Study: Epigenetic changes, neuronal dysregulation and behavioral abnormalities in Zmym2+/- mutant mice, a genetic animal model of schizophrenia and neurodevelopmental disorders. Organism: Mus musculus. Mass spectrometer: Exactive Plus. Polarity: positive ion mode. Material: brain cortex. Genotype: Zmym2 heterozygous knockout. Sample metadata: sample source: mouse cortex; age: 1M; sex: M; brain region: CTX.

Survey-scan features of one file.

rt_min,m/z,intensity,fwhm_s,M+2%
8.88,770.509,3.5e6,3,23
8.88,754.536,1.5e6,3,-
8.88,834.600,7.1e6,3,13
8.88,792.589,4.6e6,3,16
8.90,752.549,9.7e5,3,-
8.91,813.548,1.6e6,4,-
8.91,818.637,1.5e6,8,-
8.92,771.573,3.1e6,6,-
8.92,760.585,1.7e9,6,12
8.92,764.597,5.8e6,6,-
8.92,812.542,3.8e6,3,-
8.92,220.168,1.0e6,5,-
8.94,763.593,3.5e7,6,-
8.94,719.541,5.7e6,4,-
8.94,783.066,1.2e6,7,-
8.94,700.528,1.0e6,6,-
8.94,767.577,9.8e5,4,-
8.94,744.588,9.5e5,8,-
8.94,399.770,8.4e5,5,-
8.95,766.573,2.1e6,5,-
8.95,720.545,1.8e6,3,-
8.95,760.698,1.5e6,3,-
8.95,780.059,1.1e6,4,-
8.95,760.718,1.1e6,3,-
8.96,724.527,2.4e7,4,13
8.96,782.566,2.3e7,8,-
8.96,718.538,1.3e7,4,-
8.96,867.545,8.0e5,8,-
8.97,727.546,1.1e6,3,-
8.98,768.588,4.7e6,4,17
8.98,761.645,1.3e6,3,-
8.98,566.551,3.9e7,3,9
8.98,810.600,3.5e7,4,15
8.98,548.540,1.3e7,4,8
8.98,768.552,5.7e6,3,-
8.98,832.584,1.3e6,3,-
8.99,746.511,1.2e6,5,-
8.99,774.542,3.1e7,3,-
8.99,588.532,4.3e6,3,9
8.99,798.541,1.4e6,7,-
9.00,776.551,5.5e6,3,7
9.00,796.524,2.3e6,3,-
9.00,770.562,1.5e6,4,-
9.00,818.605,1.4e6,3,-
9.00,822.601,8.1e5,3,-
9.01,610.184,1.2e7,3,37
9.01,779.563,1.1e6,3,-
9.02,748.585,3.3e7,3,11
9.02,733.621,7.5e6,4,11
9.02,757.622,8.7e5,5,-
9.04,856.582,2.5e6,5,-
9.04,814.534,6.8e6,5,14
9.05,834.600,2.1e8,3,15
9.05,792.553,2.0e8,4,14
9.05,772.629,2.4e6,3,-
9.05,651.533,1.1e6,2,-
9.06,750.543,1.4e7,4,-
9.07,658.540,1.5e6,3,-
9.08,786.601,2.5e8,4,13
9.08,752.551,2.2e6,4,-
9.08,744.554,1.8e7,3,13
9.08,808.582,5.0e6,3,-
9.08,794.604,3.4e6,3,15
9.08,745.620,1.4e6,3,-
9.08,766.537,1.0e6,2,-
9.09,718.574,1.2e7,4,-
9.09,721.593,1.2e7,4,7
9.09,726.543,2.4e6,4,-
9.09,762.544,2.2e6,3,12
9.10,568.567,8.0e5,3,-
9.11,720.590,2.6e7,4,-
9.11,676.528,1.1e6,5,17
9.12,810.601,4.6e8,4,15
9.13,768.554,1.4e8,4,13
9.13,790.535,6.8e6,6,-
9.13,627.534,9.0e5,4,-
9.14,833.586,4.3e6,7,-
9.15,600.520,1.0e6,4,-
9.15,832.582,8.6e6,7,-
9.15,860.616,4.8e6,3,-
9.15,634.541,4.8e6,3,10
9.16,838.560,2.6e6,5,-
9.16,818.568,8.3e5,4,-
9.16,592.567,8.3e5,3,-
9.16,774.601,3.7e7,4,13
9.17,796.583,2.6e6,4,14
9.17,738.543,1.3e6,3,-
9.17,639.496,1.1e6,3,-
9.17,839.562,1.1e6,5,-
9.18,734.615,8.6e5,3,18
9.18,778.617,1.6e6,3,-
9.18,756.635,1.2e6,3,15
9.19,565.567,7.5e6,3,8
9.19,886.632,9.6e5,3,17
9.19,739.573,8.0e5,2,-
9.20,798.645,1.0e6,3,-
9.20,858.597,9.2e5,3,-
9.20,837.619,7.7e6,5,7
9.20,820.625,1.6e6,3,13
9.21,768.587,3.3e6,3,9
